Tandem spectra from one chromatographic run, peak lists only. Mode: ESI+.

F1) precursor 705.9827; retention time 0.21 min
+++ >25%: 158.9652,226.9516,644.0098 | ++ 5-25%: 90.9767,294.9376,362.9268,430.9146,705.9805 | + <5%: 228.9553,645.0120

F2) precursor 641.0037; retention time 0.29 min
+++ >25%: 602.0259

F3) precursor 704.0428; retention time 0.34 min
+++ >25%: 644.0106 | ++ 5-25%: 602.0222,645.0088 | + <5%: 622.0181,685.9661

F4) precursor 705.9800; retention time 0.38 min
+++ >25%: 644.0097,705.9762 | ++ 5-25%: 602.0250,645.0101,685.9725 | + <5%: 84.9562

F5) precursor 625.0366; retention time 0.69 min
+++ >25%: 622.0287 | ++ 5-25%: 540.0059,623.0317 | + <5%: 393.9702,455.9878,475.9943,477.9893,558.0175

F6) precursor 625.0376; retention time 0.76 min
+++ >25%: 622.0285 | ++ 5-25%: 540.0061,623.0316 | + <5%: 393.9710,455.9882,475.9937,477.9893,558.0166

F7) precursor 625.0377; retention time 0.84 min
+++ >25%: 622.0289 | ++ 5-25%: 540.0063,623.0325 | + <5%: 393.9710,455.9871,475.9937,477.9901,558.0172

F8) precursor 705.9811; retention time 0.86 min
+++ >25%: 644.0106,705.9771 | ++ 5-25%: 602.0229,645.0190

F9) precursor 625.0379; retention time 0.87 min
+++ >25%: 622.0290 | ++ 5-25%: 540.0060,623.0311 | + <5%: 393.9707,455.9880,475.9945,477.9899,558.0165

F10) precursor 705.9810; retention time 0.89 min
+++ >25%: 644.0107 | ++ 5-25%: 602.0216,645.0112,685.9756,705.9828 | + <5%: 562.0058

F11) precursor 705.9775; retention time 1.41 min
+++ >25%: 644.0106,705.9828 | ++ 5-25%: 582.0187,602.0154,622.0327,645.0102,685.9747 | + <5%: 603.0272

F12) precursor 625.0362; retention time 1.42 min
+++ >25%: 622.0291 | ++ 5-25%: 540.0061,623.0322 | + <5%: 393.9718,455.9885,475.9940,477.9897,558.0157

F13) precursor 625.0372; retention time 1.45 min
+++ >25%: 622.0287 | ++ 5-25%: 540.0058,623.0316 | + <5%: 393.9710,455.9870,475.9942,477.9898,558.0156

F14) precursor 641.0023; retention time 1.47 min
+++ >25%: 602.0264,603.0211 | ++ 5-25%: 582.0206

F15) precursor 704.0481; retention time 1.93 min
+++ >25%: 644.0109 | ++ 5-25%: 602.0239,622.0216,645.0091 | + <5%: 603.0174

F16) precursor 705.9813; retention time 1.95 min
+++ >25%: 644.0105 | ++ 5-25%: 602.0280,622.0394,645.0101,705.9812 | + <5%: 582.0262,619.9776

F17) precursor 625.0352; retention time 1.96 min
+++ >25%: 622.0287 | ++ 5-25%: 540.0073,623.0320 | + <5%: 393.9722,455.9889,475.9945,477.9895,558.0168

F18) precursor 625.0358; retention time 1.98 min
+++ >25%: 622.0289 | ++ 5-25%: 540.0064,623.0313 | + <5%: 393.9707,455.9882,475.9935,477.9901,558.0157

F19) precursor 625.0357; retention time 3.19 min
+++ >25%: 622.0285 | ++ 5-25%: 540.0059,623.0314 | + <5%: 393.9712,455.9874,475.9933,477.9899,558.0167

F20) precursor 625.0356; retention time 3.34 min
+++ >25%: 622.0286 | ++ 5-25%: 477.9896,540.0064,623.0321 | + <5%: 393.9718,455.9876,475.9932,558.0162

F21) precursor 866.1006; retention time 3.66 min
+++ >25%: 245.0788 | ++ 5-25%: 246.0799,622.0192,644.0168,645.0215

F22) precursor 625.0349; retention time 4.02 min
+++ >25%: 622.0288 | ++ 5-25%: 540.0065,623.0320 | + <5%: 393.9708,455.9887,475.9941,477.9896,558.0170

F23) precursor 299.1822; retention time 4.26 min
+++ >25%: 84.9617,88.0734,106.0856,115.9635,156.8904,201.8721,233.8983,253.1756,258.2821,284.2948

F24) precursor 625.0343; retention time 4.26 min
+++ >25%: 622.0285 | ++ 5-25%: 540.0063,623.0311 | + <5%: 393.9699,475.9936,477.9896,558.0167

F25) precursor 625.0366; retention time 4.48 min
+++ >25%: 622.0292 | ++ 5-25%: 540.0064,623.0317 | + <5%: 393.9706,455.9875,475.9933,477.9886,558.0164

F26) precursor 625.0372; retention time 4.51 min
+++ >25%: 622.0285 | ++ 5-25%: 540.0059,623.0320 | + <5%: 393.9708,455.9876,475.9939,477.9903,558.0178

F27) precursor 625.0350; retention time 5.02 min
+++ >25%: 622.0287 | ++ 5-25%: 540.0068,623.0327 | + <5%: 393.9709,455.9873,475.9944,477.9897,558.0160

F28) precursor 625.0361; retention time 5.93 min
+++ >25%: 622.0284 | ++ 5-25%: 540.0062,623.0316 | + <5%: 393.9712,455.9858,475.9940,477.9890,558.0184

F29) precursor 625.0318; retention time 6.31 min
+++ >25%: 622.0283 | ++ 5-25%: 540.0064,623.0310 | + <5%: 393.9715,455.9885,475.9932,477.9898,558.0176

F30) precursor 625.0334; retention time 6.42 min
+++ >25%: 622.0284 | ++ 5-25%: 540.0061,623.0314 | + <5%: 393.9683,475.9931,477.9892,558.0173

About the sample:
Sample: a blank or control run
